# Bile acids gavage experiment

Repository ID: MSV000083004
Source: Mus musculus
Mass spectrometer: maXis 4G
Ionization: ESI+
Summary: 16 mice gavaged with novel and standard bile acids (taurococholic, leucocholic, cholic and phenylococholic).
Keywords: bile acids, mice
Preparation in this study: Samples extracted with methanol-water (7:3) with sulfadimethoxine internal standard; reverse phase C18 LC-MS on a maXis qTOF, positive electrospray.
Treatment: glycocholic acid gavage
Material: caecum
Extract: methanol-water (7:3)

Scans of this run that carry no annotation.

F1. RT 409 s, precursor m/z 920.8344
pic 104.1101 / 16
pic 215.1172 / 9
pic 243.1031 / 10
pic 314.1426 / 11
pic 332.1522 / 11
pic 403.1961 / 12
pic 438.2930 / 22
pic 439.3135 / 12
pic 480.3349 / 52
pic 481.3420 / 26
pic 518.3223 / 16
pic 522.3511 / 24
pic 544.3342 / 100
pic 545.3402 / 28

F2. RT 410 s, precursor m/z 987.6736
pic 104.1104 / 11
pic 184.0751 / 12
pic 464.3166 / 6
pic 522.3536 / 100
pic 523.3558 / 30
pic 524.3544 / 5
pic 544.3312 / 11

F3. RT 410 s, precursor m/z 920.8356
pic 243.1062 / 20
pic 249.1573 / 22
pic 438.3068 / 22
pic 464.3092 / 43
pic 465.3180 / 23
pic 480.3063 / 35
pic 480.3404 / 47
pic 518.3227 / 99
pic 519.3289 / 28
pic 522.3569 / 25
pic 544.3378 / 100
pic 545.3373 / 32
pic 594.3469 / 29
pic 758.4128 / 22

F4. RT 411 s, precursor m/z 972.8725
pic 464.3123 / 100
pic 465.3191 / 19
pic 486.2935 / 18
pic 488.2563 / 46
pic 496.3354 / 17
pic 506.3223 / 61
pic 507.2702 / 13
pic 507.3214 / 21
pic 508.2744 / 25
pic 508.3744 / 86
pic 509.3797 / 35
pic 510.3533 / 22
pic 511.3554 / 14
pic 544.3336 / 28

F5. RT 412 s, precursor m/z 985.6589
pic 104.1102 / 4
pic 184.0751 / 10
pic 464.3127 / 22
pic 518.3163 / 7
pic 522.3521 / 100
pic 523.3568 / 32
pic 524.3639 / 6
pic 544.3380 / 4

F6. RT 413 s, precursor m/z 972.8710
pic 464.3110 / 28
pic 465.3113 / 10
pic 486.2926 / 7
pic 488.2523 / 13
pic 506.3169 / 13
pic 507.3248 / 7
pic 508.2788 / 12
pic 508.3725 / 100
pic 509.3781 / 39
pic 510.3551 / 95
pic 511.3576 / 19
pic 522.3481 / 7
pic 530.3545 / 7
pic 559.2993 / 8

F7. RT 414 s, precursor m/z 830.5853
pic 104.1114 / 19
pic 471.2849 / 11
pic 472.2856 / 4
pic 473.2608 / 29
pic 474.2661 / 8
pic 530.3553 / 29
pic 531.3615 / 11
pic 532.3345 / 100
pic 533.3374 / 24

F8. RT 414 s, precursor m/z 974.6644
pic 104.1117 / 8
pic 184.0744 / 9
pic 356.1926 / 10
pic 464.3068 / 9
pic 488.2570 / 26
pic 489.2654 / 6
pic 508.3783 / 20
pic 509.3787 / 6
pic 510.3521 / 100
pic 511.3555 / 26
pic 544.3357 / 15
pic 545.3423 / 7
pic 559.2980 / 11
pic 914.4946 / 6

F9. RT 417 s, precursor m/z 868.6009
pic 104.1102 / 29
pic 184.0729 / 7
pic 421.2287 / 12
pic 464.3057 / 14
pic 467.2564 / 6
pic 473.2845 / 5
pic 500.8041 / 4
pic 511.2776 / 31
pic 512.2750 / 6
pic 544.3239 / 5
pic 570.3523 / 100
pic 571.3557 / 29
pic 572.3328 / 4
pic 572.3698 / 6

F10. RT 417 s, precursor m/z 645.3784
pic 122.0643 / 6
pic 140.0738 / 13
pic 152.0721 / 17
pic 170.0832 / 8
pic 188.0917 / 36
pic 189.0986 / 4
pic 206.1018 / 7
pic 220.0378 / 10
pic 294.0731 / 11
pic 341.3031 / 100
pic 342.3044 / 19
pic 542.3215 / 14
pic 560.3338 / 23
pic 561.3345 / 9

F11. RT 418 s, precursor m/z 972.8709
pic 246.1568 / 36
pic 356.1941 / 23
pic 431.2332 / 24
pic 464.3112 / 19
pic 486.2981 / 18
pic 488.2538 / 100
pic 489.2620 / 28
pic 506.3633 / 16
pic 508.2704 / 17
pic 508.3766 / 15
pic 510.3607 / 22
pic 544.3309 / 25
pic 559.2906 / 22
pic 672.3760 / 27

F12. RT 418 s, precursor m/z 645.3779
pic 122.0629 / 8
pic 134.0597 / 6
pic 140.0715 / 7
pic 152.0734 / 13
pic 170.0846 / 6
pic 188.0912 / 36
pic 206.1032 / 12
pic 220.0362 / 10
pic 317.2026 / 5
pic 341.3028 / 100
pic 342.3061 / 22
pic 542.3181 / 15
pic 560.3239 / 18
pic 561.3430 / 8

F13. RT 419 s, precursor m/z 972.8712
pic 175.1213 / 33
pic 246.1561 / 33
pic 317.1934 / 16
pic 356.1877 / 28
pic 431.2370 / 25
pic 464.3133 / 15
pic 486.2938 / 14
pic 488.2567 / 100
pic 489.2601 / 27
pic 544.3355 / 12
pic 559.2884 / 46
pic 560.2861 / 11
pic 672.3732 / 11
pic 801.4239 / 14

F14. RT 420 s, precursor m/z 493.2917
pic 98.9900 / 14
pic 104.1100 / 13
pic 107.0911 / 8
pic 125.0038 / 6
pic 155.0103 / 29
pic 184.0743 / 100
pic 195.0012 / 5
pic 240.0960 / 4
pic 353.2981 / 8

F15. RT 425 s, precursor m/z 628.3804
pic 106.0697 / 9
pic 122.0638 / 45
pic 140.0718 / 17
pic 152.0721 / 37
pic 170.0867 / 8
pic 188.0928 / 100
pic 206.1012 / 8
pic 220.0386 / 37
pic 276.0631 / 60
pic 312.3204 / 8
pic 544.3389 / 89
pic 545.3406 / 29
pic 546.3450 / 12
pic 574.3453 / 11

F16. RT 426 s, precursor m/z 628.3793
pic 106.0668 / 12
pic 110.0640 / 13
pic 122.0638 / 89
pic 134.0638 / 13
pic 140.0718 / 39
pic 152.0733 / 46
pic 170.0810 / 12
pic 188.0920 / 100
pic 206.1034 / 36
pic 220.0385 / 55
pic 276.0634 / 43
pic 294.3094 / 11
pic 544.3370 / 75
pic 545.3413 / 30

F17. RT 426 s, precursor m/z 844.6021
pic 146.9830 / 18
pic 341.3028 / 4
pic 487.2776 / 33
pic 488.2776 / 9
pic 546.3494 / 100
pic 547.3578 / 23
pic 548.3572 / 7

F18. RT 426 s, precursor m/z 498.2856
pic 84.0874 / 13
pic 104.1102 / 42
pic 125.0036 / 10
pic 126.0069 / 13
pic 184.0729 / 100
pic 185.0778 / 15
pic 195.1023 / 8
pic 209.1371 / 16
pic 227.1416 / 11
pic 243.1644 / 9
pic 313.2754 / 11
pic 337.2660 / 9
pic 478.3454 / 11
pic 496.3398 / 12

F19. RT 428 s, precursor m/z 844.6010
pic 104.1112 / 7
pic 146.9828 / 11
pic 184.0765 / 8
pic 341.3041 / 5
pic 487.2774 / 42
pic 488.2834 / 5
pic 546.3493 / 100
pic 547.3536 / 26

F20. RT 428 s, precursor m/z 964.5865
pic 341.3027 / 33
pic 342.3071 / 8
pic 464.3094 / 17
pic 465.3133 / 6
pic 482.3219 / 100
pic 483.3256 / 27
pic 484.3308 / 4
pic 546.3506 / 11
pic 547.3500 / 5

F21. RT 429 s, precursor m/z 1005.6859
pic 104.1135 / 5
pic 184.0746 / 92
pic 185.0782 / 6
pic 341.3000 / 9
pic 464.3142 / 5
pic 482.3224 / 30
pic 483.3224 / 4
pic 504.3068 / 4
pic 522.3575 / 12
pic 524.3701 / 100
pic 525.3724 / 41
pic 526.2868 / 41
pic 527.2928 / 8
pic 546.3563 / 7

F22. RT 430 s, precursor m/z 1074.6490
pic 180.1034 / 12
pic 301.1534 / 91
pic 302.1564 / 24
pic 303.1618 / 6
pic 305.1849 / 15
pic 341.3052 / 15
pic 464.3260 / 9
pic 482.3223 / 100
pic 483.3230 / 19
pic 505.3056 / 4
pic 546.3530 / 7
pic 591.3107 / 8
pic 593.3292 / 40
pic 594.3372 / 15

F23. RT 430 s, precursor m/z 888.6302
pic 341.3027 / 48
pic 342.3089 / 7
pic 421.2704 / 7
pic 464.3124 / 20
pic 465.3142 / 7
pic 482.3210 / 100
pic 483.3248 / 26

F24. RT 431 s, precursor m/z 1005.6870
pic 184.0734 / 34
pic 341.3005 / 12
pic 482.3172 / 19
pic 483.3232 / 7
pic 498.2829 / 8
pic 504.3062 / 6
pic 524.3676 / 100
pic 525.3699 / 25
pic 526.2899 / 13
pic 526.3695 / 6
pic 547.3446 / 4

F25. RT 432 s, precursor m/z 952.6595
pic 104.1114 / 12
pic 487.2758 / 8
pic 546.3505 / 100
pic 547.3539 / 32

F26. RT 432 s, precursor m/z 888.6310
pic 104.1108 / 6
pic 310.2957 / 6
pic 339.2893 / 7
pic 341.3008 / 53
pic 342.3107 / 14
pic 421.2642 / 7
pic 443.2435 / 6
pic 464.3039 / 14
pic 482.3220 / 100
pic 483.3224 / 22
pic 487.2733 / 13
pic 546.3516 / 63
pic 547.3500 / 19
pic 548.3599 / 6

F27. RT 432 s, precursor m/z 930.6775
pic 104.1111 / 13
pic 184.0742 / 12
pic 341.3010 / 4
pic 524.3678 / 100
pic 525.3726 / 35
pic 526.3738 / 5
pic 546.3546 / 11

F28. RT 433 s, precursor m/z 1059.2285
pic 104.1108 / 4
pic 524.3685 / 100
pic 525.3727 / 32
pic 526.3765 / 6
pic 546.3527 / 96
pic 547.3559 / 26
pic 548.3644 / 10
pic 1047.7449 / 45
pic 1048.7421 / 24
pic 1049.7487 / 14

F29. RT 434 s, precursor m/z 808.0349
pic 104.1105 / 32
pic 184.0721 / 8
pic 487.2750 / 9
pic 524.3723 / 10
pic 546.3497 / 100
pic 547.3528 / 30
pic 548.3736 / 4

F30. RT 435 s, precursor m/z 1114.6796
pic 104.1106 / 10
pic 184.0751 / 4
pic 524.3680 / 100
pic 525.3733 / 31
pic 526.3757 / 5
pic 546.3494 / 9

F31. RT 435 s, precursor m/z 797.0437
pic 104.1112 / 12
pic 184.0731 / 16
pic 261.1598 / 6
pic 349.2194 / 5
pic 487.2765 / 12
pic 488.2769 / 4
pic 524.3672 / 77
pic 525.3741 / 22
pic 546.3487 / 100
pic 547.3514 / 21

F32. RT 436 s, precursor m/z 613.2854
pic 104.1142 / 22
pic 146.9831 / 11
pic 202.0838 / 38
pic 313.1487 / 30
pic 314.1570 / 11
pic 319.2353 / 18
pic 325.1486 / 13
pic 337.2542 / 24
pic 462.2654 / 100
pic 463.2692 / 42
pic 480.2878 / 16
pic 487.2783 / 42
pic 488.2993 / 11
pic 499.3006 / 12

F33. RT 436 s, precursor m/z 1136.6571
pic 104.1123 / 29
pic 184.0746 / 7
pic 308.0871 / 4
pic 487.2776 / 5
pic 524.3654 / 89
pic 525.3695 / 23
pic 526.3745 / 6
pic 546.3556 / 100
pic 547.3528 / 42
pic 548.3540 / 12
pic 618.2328 / 5

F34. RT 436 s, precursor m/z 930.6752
pic 104.1111 / 15
pic 184.0752 / 20
pic 341.2992 / 7
pic 487.2729 / 9
pic 524.3679 / 100
pic 525.3732 / 39
pic 526.3128 / 5
pic 546.3478 / 35
pic 547.3541 / 9

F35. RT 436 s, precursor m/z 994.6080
pic 104.1103 / 22
pic 184.0730 / 5
pic 482.3263 / 5
pic 487.2816 / 13
pic 488.2899 / 4
pic 520.2690 / 6
pic 524.3707 / 28
pic 525.3748 / 15
pic 546.3502 / 100
pic 547.3576 / 27
pic 548.3571 / 5
pic 549.3663 / 5

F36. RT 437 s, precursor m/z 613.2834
pic 172.0993 / 8
pic 202.0856 / 13
pic 313.1513 / 18
pic 325.1555 / 20
pic 337.2540 / 11
pic 462.2043 / 9
pic 462.2679 / 100
pic 463.2709 / 25
pic 480.2769 / 22
pic 481.2809 / 9
pic 487.2742 / 42
pic 498.2827 / 13
pic 499.2874 / 10
pic 546.3570 / 10

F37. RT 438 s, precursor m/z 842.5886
pic 104.1112 / 32
pic 487.2787 / 22
pic 488.2741 / 8
pic 546.3494 / 100
pic 547.3544 / 23
pic 548.3619 / 5

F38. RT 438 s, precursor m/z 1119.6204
pic 104.1113 / 8
pic 184.0733 / 10
pic 301.1408 / 4
pic 341.3068 / 7
pic 524.3683 / 100
pic 525.3707 / 56
pic 526.3170 / 10
pic 526.3730 / 9
pic 546.3478 / 18
pic 547.3574 / 8
pic 591.3122 / 5

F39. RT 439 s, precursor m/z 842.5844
pic 104.1108 / 29
pic 184.0695 / 6
pic 487.2742 / 35
pic 488.2737 / 8
pic 489.2812 / 4
pic 546.3503 / 100
pic 547.3552 / 26
pic 548.3513 / 5

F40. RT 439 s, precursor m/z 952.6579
pic 104.1098 / 18
pic 482.3191 / 5
pic 487.2827 / 10
pic 524.3690 / 6
pic 546.3480 / 100
pic 547.3536 / 29
pic 548.3546 / 12

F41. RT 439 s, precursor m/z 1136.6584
pic 487.2776 / 9
pic 524.3683 / 56
pic 525.3681 / 9
pic 546.3508 / 100
pic 547.3511 / 30
pic 548.3511 / 6
pic 550.3797 / 7
pic 613.3168 / 5

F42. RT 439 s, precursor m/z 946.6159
pic 104.1132 / 20
pic 106.0564 / 5
pic 341.3075 / 5
pic 482.3200 / 5
pic 487.2744 / 15
pic 546.3531 / 100
pic 547.3540 / 29
pic 548.3040 / 5
pic 572.3660 / 7

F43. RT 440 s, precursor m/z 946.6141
pic 104.1097 / 11
pic 341.3032 / 4
pic 466.3285 / 8
pic 482.3275 / 7
pic 483.3335 / 5
pic 487.2738 / 9
pic 546.3503 / 100
pic 547.3521 / 34
pic 548.2911 / 8
pic 572.3638 / 8
pic 573.3719 / 8

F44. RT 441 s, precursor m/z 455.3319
pic 98.9898 / 5
pic 107.0897 / 2
pic 113.0009 / 4
pic 114.9360 / 3
pic 115.0412 / 27
pic 121.1064 / 3
pic 139.0838 / 2
pic 179.0246 / 2
pic 207.0310 / 2
pic 252.1306 / 2
pic 280.2963 / 2
pic 363.2871 / 6
pic 453.2364 / 2
pic 455.3312 / 100

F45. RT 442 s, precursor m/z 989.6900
pic 104.1112 / 8
pic 155.0112 / 5
pic 184.0745 / 7
pic 312.3217 / 5
pic 341.3045 / 8
pic 448.3100 / 6
pic 466.3273 / 100
pic 467.3274 / 30
pic 508.3018 / 5
pic 524.3685 / 88
pic 525.3708 / 31
pic 526.3101 / 16
pic 546.3507 / 27
pic 547.3577 / 6

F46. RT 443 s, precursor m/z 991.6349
pic 341.2967 / 9
pic 448.3179 / 6
pic 466.3287 / 100
pic 467.3290 / 31
pic 468.3318 / 6
pic 508.2979 / 6
pic 524.3704 / 34
pic 525.3696 / 18
pic 526.3126 / 11
pic 527.3051 / 6
pic 546.3474 / 10
pic 547.3485 / 4

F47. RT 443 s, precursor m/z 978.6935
pic 104.1099 / 12
pic 294.3127 / 6
pic 341.3039 / 10
pic 466.3266 / 23
pic 487.2818 / 11
pic 488.2985 / 5
pic 509.2642 / 6
pic 510.3856 / 7
pic 526.3069 / 6
pic 546.2786 / 5
pic 546.3515 / 100
pic 547.2690 / 6
pic 547.3521 / 27
pic 548.2968 / 34

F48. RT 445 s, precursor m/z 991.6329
pic 155.0131 / 6
pic 341.3022 / 13
pic 423.2792 / 4
pic 466.3272 / 100
pic 467.3279 / 27
pic 468.3403 / 10
pic 524.3636 / 27
pic 525.3801 / 8
pic 526.3092 / 17
pic 527.3143 / 6

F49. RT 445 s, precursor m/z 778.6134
pic 86.1028 / 5
pic 175.0345 / 11
pic 184.0748 / 100
pic 197.0938 / 5
pic 312.3260 / 5
pic 341.3109 / 5
pic 399.1989 / 5
pic 400.2526 / 5
pic 452.3157 / 5
pic 453.1424 / 5
pic 455.3351 / 89
pic 456.3316 / 37
pic 457.3434 / 7
pic 667.4825 / 5

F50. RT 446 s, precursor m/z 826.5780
pic 88.0444 / 5
pic 106.0546 / 8
pic 155.0123 / 10
pic 173.0233 / 4
pic 260.0516 / 7
pic 341.3040 / 100
pic 342.3073 / 23
pic 354.2958 / 9
pic 421.2687 / 27
pic 422.2755 / 8
pic 508.3019 / 14
pic 526.3129 / 26
pic 527.3165 / 5
pic 530.3538 / 5

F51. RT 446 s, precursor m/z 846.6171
pic 104.1106 / 17
pic 208.0056 / 8
pic 443.2553 / 4
pic 461.2620 / 8
pic 487.2769 / 26
pic 488.2791 / 8
pic 546.3511 / 100
pic 547.3558 / 34
pic 548.2935 / 50
pic 549.2991 / 12

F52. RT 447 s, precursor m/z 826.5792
pic 88.0450 / 6
pic 155.0121 / 5
pic 260.0520 / 9
pic 341.3033 / 100
pic 342.3061 / 20
pic 354.2995 / 7
pic 421.2699 / 28
pic 422.2761 / 8
pic 508.3003 / 18
pic 526.3115 / 31
pic 527.3143 / 10
pic 530.3624 / 10

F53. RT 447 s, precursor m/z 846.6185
pic 101.0651 / 6
pic 104.1112 / 48
pic 184.0728 / 11
pic 207.9965 / 10
pic 461.2628 / 12
pic 462.2652 / 6
pic 487.2794 / 45
pic 488.2821 / 12
pic 544.3328 / 6
pic 546.3516 / 100
pic 547.3532 / 40
pic 548.2939 / 50
pic 549.2968 / 18
pic 807.9850 / 9

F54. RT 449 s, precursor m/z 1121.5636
pic 104.1132 / 9
pic 341.3058 / 20
pic 431.2540 / 7
pic 498.2961 / 5
pic 508.3049 / 9
pic 509.2943 / 5
pic 524.2944 / 6
pic 524.3652 / 18
pic 525.3555 / 7
pic 526.3164 / 100
pic 527.3003 / 13
pic 528.3245 / 8
pic 1041.6133 / 14
pic 1043.6229 / 6

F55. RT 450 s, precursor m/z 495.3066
pic 86.1008 / 10
pic 98.9873 / 60
pic 104.1119 / 18
pic 109.1034 / 14
pic 135.1202 / 9
pic 155.0124 / 100
pic 156.0166 / 10
pic 173.0199 / 12
pic 184.0757 / 43
pic 195.1805 / 7
pic 199.1461 / 9
pic 320.3296 / 16
pic 321.3313 / 9
pic 324.3304 / 9

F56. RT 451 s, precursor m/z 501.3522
pic 90.9829 / 5
pic 109.1093 / 5
pic 131.0773 / 5
pic 161.1346 / 5
pic 174.0521 / 5
pic 211.0842 / 5
pic 227.1782 / 5
pic 279.2005 / 5
pic 320.2510 / 6
pic 337.2432 / 5
pic 370.1752 / 5
pic 443.3145 / 5
pic 499.4076 / 8
pic 501.3538 / 100

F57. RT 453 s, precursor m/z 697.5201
pic 104.1139 / 4
pic 133.0908 / 5
pic 134.0600 / 3
pic 135.0015 / 3
pic 139.1508 / 4
pic 184.0767 / 9
pic 204.0913 / 6
pic 223.0990 / 3
pic 279.2359 / 6
pic 341.3113 / 5
pic 563.2632 / 11
pic 695.4426 / 4
pic 695.4883 / 3
pic 697.5192 / 100

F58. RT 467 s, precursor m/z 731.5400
pic 133.0848 / 6
pic 137.0630 / 6
pic 162.0550 / 7
pic 177.1157 / 6
pic 184.0734 / 100
pic 185.0659 / 5
pic 239.1848 / 5
pic 294.1340 / 6
pic 353.1572 / 7
pic 377.2616 / 57
pic 378.2687 / 16
pic 392.2686 / 5
pic 430.2633 / 5
pic 480.3260 / 6

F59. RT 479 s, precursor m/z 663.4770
pic 138.1361 / 7
pic 175.1496 / 8
pic 180.1028 / 9
pic 237.1657 / 8
pic 239.1472 / 7
pic 293.2152 / 7
pic 335.2558 / 11
pic 347.1748 / 7
pic 348.2894 / 27
pic 349.2309 / 8
pic 349.2881 / 8
pic 427.3297 / 8
pic 542.2571 / 7
pic 663.4781 / 100

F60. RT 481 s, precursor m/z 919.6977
pic 135.0075 / 5
pic 185.0732 / 7
pic 384.2587 / 4
pic 470.3439 / 11
pic 471.3426 / 100
pic 472.3482 / 18
pic 473.2446 / 4
pic 473.3619 / 8
pic 474.2862 / 6
pic 477.2176 / 5
pic 483.2493 / 6

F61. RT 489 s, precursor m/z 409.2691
pic 113.0033 / 100
pic 151.0778 / 17
pic 169.0277 / 31
pic 191.1116 / 17

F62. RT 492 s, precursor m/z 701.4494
pic 184.0740 / 85
pic 373.2084 / 100
pic 374.2133 / 22

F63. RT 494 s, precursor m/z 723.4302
pic 101.0670 / 6
pic 125.0235 / 5
pic 140.0687 / 6
pic 145.0865 / 6
pic 145.1269 / 5
pic 147.1095 / 5
pic 184.0724 / 18
pic 199.1445 / 5
pic 263.1892 / 7
pic 299.1608 / 5
pic 301.2164 / 5
pic 310.1080 / 5
pic 373.2093 / 100
pic 374.2136 / 13

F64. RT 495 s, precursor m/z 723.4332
pic 116.0736 / 5
pic 133.0884 / 13
pic 137.0569 / 5
pic 165.1114 / 6
pic 169.0282 / 8
pic 184.0794 / 8
pic 336.2898 / 5
pic 367.1730 / 5
pic 373.2100 / 100
pic 374.2098 / 27
pic 375.2393 / 5
pic 393.3174 / 5
pic 399.2506 / 5
pic 723.4299 / 5

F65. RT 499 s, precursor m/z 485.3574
pic 98.9890 / 5
pic 165.0916 / 7
pic 166.0993 / 3
pic 183.0397 / 2
pic 186.0652 / 3
pic 187.0741 / 6
pic 195.0648 / 3
pic 200.1534 / 4
pic 209.0793 / 3
pic 223.0914 / 2
pic 271.1440 / 3
pic 321.2717 / 29
pic 322.2772 / 11
pic 485.3577 / 100

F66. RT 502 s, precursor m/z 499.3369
pic 140.0719 / 10
pic 151.1205 / 3
pic 155.0145 / 12
pic 155.0463 / 3
pic 180.0812 / 4
pic 181.0819 / 3
pic 184.0719 / 11
pic 223.0874 / 4
pic 238.1168 / 3
pic 337.2135 / 7
pic 440.1899 / 4
pic 481.3215 / 5
pic 483.3486 / 3
pic 499.3355 / 100

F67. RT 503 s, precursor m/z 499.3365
pic 98.9686 / 7
pic 98.9890 / 7
pic 104.1145 / 6
pic 125.0984 / 6
pic 140.0705 / 16
pic 143.0753 / 6
pic 155.0143 / 31
pic 173.1224 / 6
pic 184.0771 / 13
pic 208.0661 / 8
pic 249.1565 / 6
pic 270.9365 / 7
pic 294.1322 / 8
pic 499.3386 / 100

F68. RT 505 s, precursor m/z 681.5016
pic 89.0618 / 5
pic 129.0957 / 5
pic 147.1053 / 6
pic 323.1449 / 7
pic 325.2095 / 100
pic 326.2130 / 11
pic 327.1962 / 5
pic 349.2082 / 27
pic 350.2131 / 12
pic 353.2636 / 7
pic 375.2243 / 25
pic 376.2257 / 16
pic 379.2908 / 9
pic 380.2773 / 5

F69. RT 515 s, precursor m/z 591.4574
pic 95.0919 / 4
pic 104.1129 / 6
pic 142.9379 / 7
pic 179.1135 / 3
pic 184.0736 / 8
pic 271.1497 / 4
pic 293.2054 / 28
pic 294.2109 / 7
pic 321.2376 / 18
pic 339.2927 / 3
pic 389.1739 / 5
pic 498.3019 / 4
pic 589.3689 / 4
pic 591.4594 / 100

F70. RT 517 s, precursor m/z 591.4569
pic 118.0909 / 2
pic 124.0892 / 2
pic 142.9351 / 3
pic 162.1404 / 2
pic 181.0833 / 3
pic 184.0729 / 5
pic 187.1535 / 3
pic 293.2089 / 44
pic 294.2107 / 7
pic 295.2157 / 3
pic 321.2389 / 33
pic 322.2388 / 6
pic 324.1794 / 2
pic 591.4571 / 100

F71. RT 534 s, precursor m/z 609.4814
pic 86.1012 / 12
pic 104.1127 / 16
pic 124.9993 / 12
pic 140.0701 / 9
pic 184.0720 / 49
pic 185.0731 / 11
pic 193.0944 / 7
pic 215.1782 / 6
pic 258.1052 / 10
pic 319.2397 / 7
pic 327.2237 / 100
pic 328.2280 / 15
pic 341.2171 / 7
pic 606.4291 / 7

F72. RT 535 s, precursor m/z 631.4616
pic 111.0856 / 7
pic 121.0629 / 6
pic 126.0311 / 7
pic 166.0944 / 7
pic 182.0769 / 6
pic 226.9573 / 8
pic 279.1230 / 9
pic 327.2263 / 100
pic 328.2234 / 24
pic 329.2182 / 8
pic 569.3472 / 13
pic 570.3617 / 15
pic 572.4288 / 6
pic 631.4547 / 13

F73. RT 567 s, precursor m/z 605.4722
pic 140.0669 / 3
pic 193.0888 / 3
pic 200.9503 / 3
pic 249.2154 / 3
pic 307.2234 / 42
pic 307.8294 / 3
pic 308.2298 / 11
pic 309.2222 / 5
pic 321.2377 / 31
pic 322.2380 / 7
pic 323.2338 / 4
pic 461.2497 / 3
pic 465.2397 / 3
pic 605.4704 / 100

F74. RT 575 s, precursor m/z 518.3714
pic 133.0733 / 5
pic 135.0056 / 5
pic 148.9987 / 5
pic 305.1296 / 44
pic 306.1407 / 11
pic 361.1900 / 100
pic 362.1911 / 15
pic 367.2010 / 5
pic 417.2529 / 28
pic 418.2738 / 8
pic 453.2164 / 5
pic 473.3091 / 12
pic 474.3238 / 7
pic 515.4075 / 5

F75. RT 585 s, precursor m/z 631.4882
pic 135.0090 / 5
pic 181.0786 / 6
pic 193.0899 / 4
pic 200.9504 / 4
pic 291.1160 / 5
pic 311.1329 / 4
pic 321.2372 / 58
pic 322.2428 / 22
pic 333.2383 / 100
pic 334.2432 / 16
pic 335.2453 / 4
pic 429.0729 / 5
pic 631.4803 / 23

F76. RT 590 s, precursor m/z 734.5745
pic 184.0735 / 33
pic 264.2706 / 17
pic 265.2511 / 13
pic 270.2804 / 10
pic 282.2771 / 61
pic 300.2926 / 19
pic 518.4990 / 10
pic 536.5002 / 19
pic 554.5118 / 100
pic 555.5145 / 42
pic 572.5237 / 54
pic 573.5341 / 14
pic 574.5264 / 9
pic 667.5347 / 12

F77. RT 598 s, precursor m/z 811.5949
pic 146.9810 / 20
pic 164.0151 / 11
pic 177.1160 / 16
pic 184.0736 / 100
pic 253.1448 / 9
pic 626.5090 / 12
pic 627.5219 / 11
pic 671.5126 / 10
pic 749.5104 / 7
pic 750.5719 / 7
pic 769.4833 / 9
pic 808.4926 / 16
pic 809.4928 / 11
pic 811.5839 / 7

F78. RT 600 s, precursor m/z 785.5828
pic 146.9853 / 7
pic 147.1010 / 8
pic 184.0755 / 100
pic 185.0721 / 8
pic 191.1329 / 7
pic 193.0846 / 5
pic 226.9501 / 5
pic 645.4821 / 7
pic 649.5274 / 7
pic 723.5114 / 8
pic 781.5292 / 6
pic 782.5806 / 7
pic 783.5774 / 7
pic 785.5860 / 17

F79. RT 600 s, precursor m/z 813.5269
pic 87.0500 / 8
pic 89.0631 / 11
pic 146.9869 / 8
pic 164.0087 / 15
pic 174.1325 / 8
pic 184.0737 / 100
pic 199.0923 / 9
pic 270.9716 / 9
pic 559.5177 / 11
pic 605.5294 / 8
pic 627.5269 / 8
pic 671.5049 / 12
pic 769.4820 / 10
pic 813.5284 / 14

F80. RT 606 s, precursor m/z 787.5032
pic 131.1087 / 4
pic 133.0900 / 8
pic 146.9862 / 5
pic 147.1011 / 5
pic 164.0082 / 8
pic 184.0733 / 100
pic 185.0765 / 9
pic 226.9492 / 6
pic 311.1829 / 5
pic 645.4830 / 6
pic 649.5185 / 14
pic 717.4892 / 11
pic 784.5347 / 5
pic 785.6053 / 6

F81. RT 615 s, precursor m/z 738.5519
pic 115.0805 / 9
pic 133.0871 / 9
pic 136.1221 / 8
pic 161.0183 / 7
pic 192.1439 / 7
pic 207.0982 / 7
pic 226.9517 / 8
pic 270.9896 / 9
pic 333.2022 / 7
pic 651.4288 / 7
pic 667.5184 / 10
pic 668.5211 / 11
pic 736.4871 / 7
pic 738.5525 / 100

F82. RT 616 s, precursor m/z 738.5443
pic 81.0716 / 5
pic 89.0610 / 9
pic 134.9988 / 5
pic 177.1129 / 5
pic 184.0713 / 10
pic 226.9532 / 9
pic 337.1465 / 6
pic 364.1478 / 5
pic 401.2469 / 8
pic 667.4809 / 5
pic 667.5245 / 9
pic 668.5198 / 9
pic 701.5237 / 5
pic 738.5489 / 100

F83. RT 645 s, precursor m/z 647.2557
pic 123.0452 / 12
pic 135.0051 / 9
pic 142.9406 / 30
pic 164.9227 / 100
pic 175.0328 / 8
pic 181.0845 / 7
pic 193.0841 / 5
pic 226.9525 / 8
pic 232.9088 / 63
pic 237.1080 / 7
pic 643.5373 / 9
pic 644.5248 / 10
pic 645.4326 / 5
pic 645.5414 / 17

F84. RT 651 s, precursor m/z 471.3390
pic 133.0263 / 100
pic 134.0295 / 6
pic 149.0928 / 4
pic 175.1468 / 4
pic 189.0018 / 4
pic 197.0822 / 5
pic 207.0921 / 4
pic 211.0918 / 5
pic 238.1168 / 5
pic 255.1261 / 4
pic 314.1011 / 5
pic 383.2867 / 10
pic 407.1728 / 4
pic 471.3435 / 37

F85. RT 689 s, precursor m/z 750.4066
pic 104.9962 / 7
pic 147.0009 / 7
pic 149.1352 / 7
pic 191.0266 / 7
pic 226.9555 / 11
pic 232.0578 / 5
pic 270.9693 / 6
pic 285.0354 / 5
pic 295.1579 / 7
pic 493.2634 / 6
pic 709.3749 / 100
pic 710.3820 / 46
pic 711.3774 / 48
pic 712.3847 / 20

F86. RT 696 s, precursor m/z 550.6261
pic 97.0691 / 4
pic 123.0436 / 5
pic 136.0517 / 4
pic 142.9409 / 4
pic 261.1465 / 4
pic 299.3472 / 12
pic 307.1503 / 5
pic 309.1276 / 4
pic 319.2300 / 4
pic 349.1667 / 7
pic 379.1813 / 5
pic 389.3016 / 4
pic 481.2630 / 10
pic 550.6237 / 100

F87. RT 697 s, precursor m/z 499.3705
pic 90.9789 / 6
pic 122.0781 / 6
pic 133.0259 / 100
pic 133.9929 / 5
pic 134.0248 / 11
pic 158.9636 / 19
pic 162.0572 / 6
pic 177.0810 / 5
pic 181.0819 / 6
pic 205.1210 / 6
pic 237.1082 / 10
pic 411.3289 / 6
pic 453.2440 / 6
pic 499.3684 / 28

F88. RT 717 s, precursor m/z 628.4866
pic 139.1171 / 6
pic 153.0853 / 6
pic 176.0621 / 5
pic 195.1019 / 5
pic 198.0588 / 6
pic 205.1069 / 6
pic 223.0332 / 5
pic 237.1078 / 8
pic 253.1355 / 5
pic 335.2002 / 5
pic 560.4993 / 100
pic 561.5029 / 40
pic 562.5003 / 11
pic 628.4890 / 6

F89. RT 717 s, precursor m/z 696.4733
pic 161.0148 / 6
pic 175.0368 / 12
pic 191.0690 / 9
pic 192.1944 / 7
pic 209.0820 / 8
pic 226.9539 / 7
pic 287.1492 / 6
pic 351.1831 / 7
pic 379.3051 / 7
pic 489.4535 / 6
pic 560.4557 / 7
pic 560.5013 / 100
pic 561.5034 / 28
pic 562.5088 / 6

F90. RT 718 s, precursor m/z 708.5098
pic 175.0370 / 7
pic 197.0772 / 8
pic 279.1577 / 6
pic 439.1966 / 7
pic 495.2660 / 60
pic 496.2693 / 23
pic 551.3228 / 85
pic 552.3299 / 55
pic 607.3890 / 100
pic 608.3885 / 42
pic 639.4866 / 7
pic 663.4585 / 65
pic 664.4521 / 31
pic 665.4607 / 8

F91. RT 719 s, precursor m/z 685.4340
pic 497.2696 / 1
pic 685.4343 / 100
